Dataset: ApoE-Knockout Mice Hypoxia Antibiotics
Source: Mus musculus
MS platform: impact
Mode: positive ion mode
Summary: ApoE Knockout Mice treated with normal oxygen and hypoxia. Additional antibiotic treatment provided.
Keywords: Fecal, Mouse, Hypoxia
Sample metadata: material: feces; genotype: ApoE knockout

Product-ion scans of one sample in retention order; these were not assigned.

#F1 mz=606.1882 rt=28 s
[mass=113.0224, height=4; mass=126.0782, height=13; mass=128.0448, height=12; mass=141.0181, height=10; mass=159.0291, height=7; mass=172.0719, height=100; mass=173.0748, height=11; mass=217.1197, height=7; mass=348.1040, height=96; mass=349.1056, height=10]

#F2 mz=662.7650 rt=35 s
[mass=126.0555, height=23; mass=167.0343, height=21; mass=186.0761, height=22; mass=189.1243, height=26; mass=197.0445, height=30; mass=204.0882, height=50; mass=232.0814, height=21; mass=270.1455, height=19; mass=274.0924, height=100; mass=292.1021, height=22]

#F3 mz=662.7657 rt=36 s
[mass=144.0668, height=33; mass=167.0354, height=27; mass=168.0670, height=23; mass=186.0774, height=24; mass=189.0891, height=30; mass=197.0425, height=55; mass=204.0877, height=44; mass=270.1425, height=26; mass=274.0927, height=100; mass=292.1006, height=35]

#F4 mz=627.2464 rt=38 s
[mass=121.0282, height=23; mass=126.0563, height=23; mass=138.0546, height=30; mass=167.0345, height=29; mass=186.0753, height=27; mass=189.0878, height=26; mass=197.0462, height=29; mass=204.0864, height=49; mass=274.0921, height=100; mass=624.0330, height=24]

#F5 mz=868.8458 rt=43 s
[mass=167.0355, height=28; mass=204.0890, height=24; mass=215.0570, height=18; mass=274.0926, height=100; mass=275.0944, height=18; mass=292.1024, height=33; mass=555.2393, height=30; mass=573.2522, height=42; mass=789.3621, height=36; mass=790.3669, height=22]

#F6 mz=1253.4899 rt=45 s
[mass=186.0760, height=31; mass=204.0875, height=100; mass=274.0923, height=85; mass=292.1024, height=53; mass=306.1656, height=45; mass=366.1405, height=19; mass=495.1828, height=65; mass=509.2451, height=26; mass=657.2314, height=23; mass=800.3368, height=29]

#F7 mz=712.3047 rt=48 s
[mass=121.0287, height=23; mass=167.0333, height=33; mass=186.0758, height=30; mass=197.0449, height=46; mass=204.0865, height=26; mass=274.0916, height=100; mass=292.1010, height=41; mass=476.2829, height=46; mass=679.3627, height=78; mass=680.3655, height=30]

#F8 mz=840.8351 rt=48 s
[mass=167.0333, height=45; mass=186.0778, height=25; mass=204.0883, height=39; mass=215.0542, height=27; mass=217.1195, height=32; mass=274.0928, height=100; mass=292.1027, height=48; mass=480.2054, height=40; mass=732.3353, height=31; mass=733.3387, height=24]

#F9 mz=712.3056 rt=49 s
[mass=121.0294, height=18; mass=167.0340, height=36; mass=186.0776, height=22; mass=197.0455, height=32; mass=204.0883, height=19; mass=274.0930, height=100; mass=292.1043, height=22; mass=476.2823, height=39; mass=679.3598, height=81; mass=680.3649, height=32]

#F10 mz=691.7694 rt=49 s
[mass=138.0538, height=15; mass=167.0360, height=35; mass=197.0447, height=29; mass=204.0867, height=33; mass=215.0548, height=29; mass=217.1179, height=13; mass=219.1347, height=28; mass=274.0929, height=100; mass=292.1022, height=34; mass=435.2062, height=23]

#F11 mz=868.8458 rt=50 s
[mass=167.0350, height=23; mass=197.0443, height=18; mass=204.0869, height=18; mass=256.0819, height=28; mass=274.0927, height=100; mass=292.1017, height=30; mass=555.2409, height=20; mass=573.2522, height=39; mass=603.2983, height=19; mass=789.3579, height=26]

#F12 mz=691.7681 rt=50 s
[mass=121.0276, height=28; mass=167.0346, height=32; mass=186.0770, height=18; mass=197.0446, height=37; mass=201.1249, height=19; mass=204.0865, height=42; mass=274.0933, height=100; mass=292.1025, height=23; mass=300.1178, height=19; mass=435.2085, height=28]

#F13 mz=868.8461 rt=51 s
[mass=167.0358, height=22; mass=179.0363, height=16; mass=186.0778, height=14; mass=204.0879, height=24; mass=217.1201, height=23; mass=274.0923, height=100; mass=292.1030, height=33; mass=555.2349, height=17; mass=573.2472, height=18; mass=789.3599, height=25]

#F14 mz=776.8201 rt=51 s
[mass=121.0288, height=16; mass=197.0440, height=25; mass=204.0865, height=31; mass=229.1210, height=17; mass=274.0926, height=100; mass=292.1046, height=18; mass=399.1877, height=25; mass=417.1952, height=15; mass=516.2640, height=28; mass=605.3112, height=24]

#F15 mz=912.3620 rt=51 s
[mass=138.0528, height=14; mass=167.0354, height=12; mass=204.0877, height=30; mass=215.0562, height=13; mass=232.0845, height=12; mass=274.0922, height=100; mass=292.1020, height=29; mass=660.2753, height=27; mass=876.3923, height=23; mass=877.3971, height=14]

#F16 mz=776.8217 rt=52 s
[mass=126.0551, height=21; mass=167.0317, height=20; mass=186.0779, height=26; mass=196.0585, height=20; mass=204.0879, height=32; mass=274.0923, height=100; mass=292.1026, height=37; mass=399.1879, height=23; mass=516.2656, height=28; mass=605.3115, height=32]

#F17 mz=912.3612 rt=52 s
[mass=167.0350, height=16; mass=179.0351, height=13; mass=197.0459, height=18; mass=204.0879, height=17; mass=256.0824, height=15; mass=274.0934, height=100; mass=292.1044, height=31; mass=660.2822, height=23; mass=876.3910, height=49; mass=877.3905, height=14]

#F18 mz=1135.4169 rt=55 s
[mass=138.0551, height=26; mass=167.0327, height=21; mass=168.0661, height=29; mass=186.0772, height=19; mass=204.0875, height=91; mass=274.0923, height=100; mass=275.0959, height=14; mass=292.1039, height=42; mass=366.1401, height=66; mass=657.2296, height=24]

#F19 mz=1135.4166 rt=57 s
[mass=138.0552, height=28; mass=167.0358, height=22; mass=168.0649, height=28; mass=186.0749, height=18; mass=204.0863, height=67; mass=274.0917, height=100; mass=292.1017, height=44; mass=366.1386, height=45; mass=528.1921, height=16; mass=657.2348, height=27]

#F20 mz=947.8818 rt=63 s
[mass=126.0555, height=16; mass=167.0342, height=16; mass=168.0657, height=16; mass=186.0776, height=35; mass=204.0873, height=47; mass=256.0853, height=17; mass=274.0930, height=100; mass=292.1036, height=42; mass=603.3013, height=24; mass=731.3260, height=21]

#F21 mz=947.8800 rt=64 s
[mass=167.0326, height=26; mass=197.0451, height=22; mass=204.0865, height=19; mass=232.0874, height=18; mass=256.0858, height=20; mass=274.0925, height=100; mass=275.0955, height=25; mass=292.1018, height=43; mass=366.1441, height=15; mass=603.3018, height=14]

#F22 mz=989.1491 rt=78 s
[mass=106.0642, height=14; mass=160.0415, height=23; mass=174.0591, height=14; mass=175.0854, height=23; mass=279.1150, height=15; mass=307.1123, height=38; mass=324.1378, height=100; mass=325.1374, height=23; mass=326.1357, height=15; mass=368.1284, height=29]

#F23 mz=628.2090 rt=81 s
[mass=106.0650, height=24; mass=151.0857, height=31; mass=160.0432, height=27; mass=174.0576, height=29; mass=175.0872, height=25; mass=189.0703, height=49; mass=191.0877, height=25; mass=279.1202, height=28; mass=307.1120, height=100; mass=324.1356, height=80]

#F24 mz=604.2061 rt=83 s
[mass=106.0634, height=38; mass=160.0446, height=13; mass=174.0597, height=18; mass=175.0876, height=51; mass=189.0673, height=34; mass=262.0994, height=17; mass=279.1169, height=24; mass=307.1118, height=53; mass=324.1390, height=100; mass=325.1350, height=14]

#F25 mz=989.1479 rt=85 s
[mass=174.0585, height=16; mass=175.0852, height=24; mass=189.0691, height=12; mass=191.0871, height=12; mass=209.0920, height=15; mass=261.1063, height=12; mass=307.1110, height=44; mass=324.1377, height=100; mass=325.1400, height=25; mass=368.1263, height=24]

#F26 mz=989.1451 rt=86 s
[mass=106.0647, height=11; mass=174.0597, height=14; mass=175.0880, height=8; mass=191.0857, height=11; mass=279.1173, height=10; mass=307.1107, height=31; mass=308.1158, height=8; mass=324.1369, height=100; mass=325.1397, height=20; mass=368.1261, height=21]

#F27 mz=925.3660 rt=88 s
[mass=186.0740, height=30; mass=189.0690, height=20; mass=204.0871, height=22; mass=274.0906, height=27; mass=292.1029, height=26; mass=307.1122, height=24; mass=324.1369, height=100; mass=325.1386, height=21; mass=495.1801, height=17; mass=534.2751, height=55]

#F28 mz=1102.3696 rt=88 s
[mass=160.0439, height=7; mass=209.0922, height=8; mass=279.1160, height=9; mass=307.1101, height=19; mass=324.1377, height=100; mass=325.1400, height=14; mass=326.1374, height=17; mass=351.0973, height=9; mass=368.1270, height=72; mass=369.1295, height=15]

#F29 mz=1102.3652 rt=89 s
[mass=106.0639, height=8; mass=175.0859, height=13; mass=191.0888, height=9; mass=209.0923, height=14; mass=306.1299, height=8; mass=307.1105, height=28; mass=324.1383, height=99; mass=325.1409, height=22; mass=368.1275, height=100; mass=369.1277, height=12]

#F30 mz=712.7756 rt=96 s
[mass=144.0659, height=58; mass=179.0344, height=64; mass=186.0772, height=73; mass=196.0614, height=61; mass=204.0877, height=82; mass=219.1357, height=49; mass=274.0927, height=100; mass=316.1024, height=81; mass=334.1143, height=47; mass=435.2090, height=67]

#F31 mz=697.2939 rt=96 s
[mass=167.0357, height=33; mass=186.0754, height=18; mass=197.0451, height=40; mass=204.0871, height=33; mass=215.0576, height=17; mass=274.0920, height=100; mass=275.0970, height=18; mass=292.0998, height=25; mass=428.2480, height=16; mass=495.1776, height=16]

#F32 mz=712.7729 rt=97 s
[mass=138.0554, height=36; mass=179.0342, height=48; mass=186.0777, height=35; mass=196.0633, height=31; mass=197.0463, height=37; mass=201.1215, height=36; mass=204.0872, height=30; mass=274.0936, height=100; mass=316.1019, height=94; mass=435.2119, height=37]

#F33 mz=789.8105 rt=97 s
[mass=167.0342, height=39; mass=179.0339, height=22; mass=196.0591, height=22; mass=197.0455, height=27; mass=204.0880, height=27; mass=227.1039, height=21; mass=274.0919, height=100; mass=292.1028, height=41; mass=344.1819, height=73; mass=631.2901, height=41]

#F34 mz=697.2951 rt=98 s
[mass=167.0331, height=22; mass=197.0455, height=42; mass=204.0876, height=29; mass=228.1352, height=27; mass=256.0846, height=23; mass=274.0919, height=100; mass=275.0949, height=28; mass=292.1039, height=40; mass=428.2472, height=24; mass=446.2602, height=33]

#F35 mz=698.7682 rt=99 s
[mass=167.0350, height=25; mass=179.0332, height=16; mass=197.0453, height=16; mass=204.0858, height=24; mass=228.1355, height=16; mass=247.1132, height=17; mass=274.0912, height=100; mass=275.0964, height=18; mass=292.1039, height=19; mass=449.2044, height=19]

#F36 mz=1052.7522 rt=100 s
[mass=167.0339, height=18; mass=186.0765, height=24; mass=197.0456, height=13; mass=204.0878, height=42; mass=256.0804, height=14; mass=274.0919, height=100; mass=275.0946, height=16; mass=292.1027, height=47; mass=366.1394, height=11; mass=495.1773, height=11]

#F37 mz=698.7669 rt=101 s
[mass=167.0344, height=24; mass=186.0768, height=13; mass=197.0452, height=25; mass=204.0871, height=26; mass=247.1110, height=16; mass=274.0924, height=100; mass=275.0964, height=15; mass=292.1019, height=28; mass=316.1325, height=14; mass=449.2056, height=13]

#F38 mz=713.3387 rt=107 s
[mass=106.0655, height=35; mass=160.0448, height=28; mass=167.0347, height=30; mass=186.0768, height=32; mass=192.0484, height=54; mass=197.0445, height=29; mass=211.1434, height=32; mass=274.0920, height=100; mass=350.1162, height=27; mass=656.3591, height=57]

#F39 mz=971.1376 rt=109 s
[mass=106.0651, height=21; mass=160.0433, height=13; mass=174.0555, height=14; mass=192.0488, height=18; mass=211.0725, height=3; mass=333.0912, height=4; mass=350.1165, height=31; mass=351.1194, height=5; mass=622.0285, height=100; mass=623.0314, height=12]

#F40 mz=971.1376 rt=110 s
[mass=106.0650, height=21; mass=160.0433, height=16; mass=174.0557, height=16; mass=192.0485, height=22; mass=211.0712, height=3; mass=333.0903, height=4; mass=350.1169, height=35; mass=351.1191, height=5; mass=622.0286, height=100; mass=623.0306, height=14]

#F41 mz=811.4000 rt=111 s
[mass=126.0549, height=29; mass=167.0348, height=25; mass=186.0769, height=36; mass=197.0455, height=20; mass=204.0877, height=57; mass=215.1401, height=26; mass=274.0924, height=100; mass=275.0954, height=19; mass=292.1035, height=30; mass=751.4323, height=27]

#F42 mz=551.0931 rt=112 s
[mass=106.0649, height=100; mass=160.0431, height=65; mass=191.0822, height=65; mass=201.0666, height=42; mass=249.0704, height=34; mass=259.0720, height=36; mass=277.0646, height=31; mass=278.0491, height=26; mass=312.1022, height=71; mass=333.0906, height=77]

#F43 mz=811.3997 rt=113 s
[mass=126.0550, height=35; mass=167.0337, height=22; mass=186.0766, height=39; mass=197.0453, height=27; mass=204.0873, height=61; mass=215.1400, height=29; mass=274.0923, height=100; mass=275.0946, height=17; mass=292.1029, height=26; mass=751.4351, height=25]

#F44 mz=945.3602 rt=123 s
[mass=160.0437, height=100; mass=161.0463, height=6; mass=162.0399, height=3; mass=191.0823, height=11; mass=350.1171, height=42; mass=351.1196, height=7; mass=462.2666, height=18; mass=463.2687, height=6; mass=480.2765, height=7; mass=498.2865, height=5]

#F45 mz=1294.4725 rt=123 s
[mass=160.0438, height=75; mass=350.1167, height=100; mass=351.1204, height=16; mass=462.2677, height=25; mass=463.2686, height=10; mass=480.2770, height=22; mass=498.2880, height=22; mass=499.2913, height=10; mass=865.4041, height=16; mass=945.3608, height=9]

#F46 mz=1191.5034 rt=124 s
[mass=337.2528, height=9; mass=462.2671, height=100; mass=463.2695, height=28; mass=480.2769, height=64; mass=481.2795, height=20; mass=498.2870, height=65; mass=499.2907, height=17; mass=516.2959, height=14; mass=1013.5762, height=12; mass=1031.5895, height=12]

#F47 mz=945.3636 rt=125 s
[mass=160.0430, height=100; mass=191.0815, height=7; mass=337.2531, height=13; mass=350.1176, height=30; mass=462.2672, height=58; mass=463.2701, height=22; mass=480.2764, height=26; mass=481.2805, height=10; mass=498.2881, height=17; mass=499.2946, height=7]

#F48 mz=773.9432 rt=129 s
[mass=126.0221, height=44; mass=319.2418, height=7; mass=337.2524, height=22; mass=355.2628, height=17; mass=462.2666, height=52; mass=463.2690, height=15; mass=480.2773, height=100; mass=481.2801, height=30; mass=482.2769, height=8; mass=498.2865, height=11]

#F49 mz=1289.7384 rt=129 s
[mass=126.0219, height=10; mass=462.2665, height=29; mass=480.2770, height=100; mass=481.2803, height=33; mass=482.2769, height=9; mass=498.2880, height=29; mass=516.2967, height=10; mass=1031.5880, height=22; mass=1032.5919, height=12; mass=1033.5929, height=9]

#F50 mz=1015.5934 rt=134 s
[mass=319.2425, height=6; mass=337.2528, height=23; mass=462.2665, height=100; mass=463.2691, height=31; mass=464.2728, height=12; mass=480.2759, height=41; mass=481.2791, height=15; mass=498.2870, height=23; mass=499.2886, height=7; mass=516.2988, height=10]

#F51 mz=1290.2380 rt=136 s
[mass=462.2667, height=100; mass=463.2705, height=31; mass=480.2772, height=66; mass=481.2794, height=20; mass=498.2863, height=60; mass=499.2912, height=17; mass=516.2972, height=33; mass=517.2955, height=12; mass=1031.5854, height=25; mass=1032.6002, height=17]

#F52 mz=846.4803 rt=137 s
[mass=126.0237, height=14; mass=267.1709, height=14; mass=319.2435, height=13; mass=337.2521, height=31; mass=338.2616, height=14; mass=462.2658, height=100; mass=463.2696, height=26; mass=464.2691, height=13; mass=465.2787, height=14; mass=480.2772, height=35]

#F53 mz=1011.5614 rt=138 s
[mass=313.1792, height=11; mass=331.1841, height=10; mass=337.2512, height=13; mass=462.2661, height=100; mass=463.2669, height=21; mass=464.2751, height=27; mass=478.2625, height=19; mass=480.2759, height=29; mass=498.2850, height=17; mass=516.3032, height=13]

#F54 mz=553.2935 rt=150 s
[mass=85.0280, height=45; mass=119.0853, height=22; mass=122.0268, height=29; mass=130.0856, height=21; mass=131.0856, height=27; mass=144.1015, height=32; mass=183.0666, height=22; mass=274.1147, height=36; mass=331.1879, height=32; mass=553.2927, height=100]

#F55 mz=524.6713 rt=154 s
[mass=106.0651, height=33; mass=114.0371, height=38; mass=160.0432, height=100; mass=173.0708, height=14; mass=184.0740, height=17; mass=201.0662, height=27; mass=213.0673, height=13; mass=217.0648, height=13; mass=259.0731, height=34; mass=333.0895, height=46]

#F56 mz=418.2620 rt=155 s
[mass=95.0847, height=14; mass=97.0978, height=14; mass=109.1004, height=23; mass=121.1025, height=29; mass=133.1014, height=16; mass=135.1168, height=17; mass=147.1143, height=14; mass=161.1343, height=18; mass=197.0832, height=100; mass=221.1559, height=14]

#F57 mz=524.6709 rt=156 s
[mass=106.0643, height=43; mass=114.0369, height=42; mass=160.0428, height=100; mass=163.0869, height=14; mass=173.0720, height=16; mass=191.0822, height=13; mass=201.0665, height=26; mass=259.0717, height=31; mass=333.0897, height=50; mass=334.0934, height=12]

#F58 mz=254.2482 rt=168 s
[mass=103.0550, height=21; mass=107.0518, height=7; mass=121.0987, height=7; mass=131.0480, height=13; mass=153.0195, height=100; mass=165.0535, height=7; mass=198.0942, height=7; mass=235.0073, height=7; mass=239.0708, height=13; mass=254.2519, height=6]

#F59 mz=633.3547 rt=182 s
[mass=105.0688, height=28; mass=130.0840, height=22; mass=131.0881, height=20; mass=144.1020, height=30; mass=159.1172, height=23; mass=253.1935, height=22; mass=411.2556, height=23; mass=455.3116, height=33; mass=456.3100, height=21; mass=633.3549, height=100]

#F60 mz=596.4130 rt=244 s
[mass=109.0981, height=20; mass=141.0199, height=27; mass=147.1182, height=14; mass=184.0731, height=100; mass=201.1656, height=16; mass=203.1790, height=14; mass=227.1854, height=12; mass=255.2138, height=13; mass=386.3439, height=16; mass=594.3762, height=17]
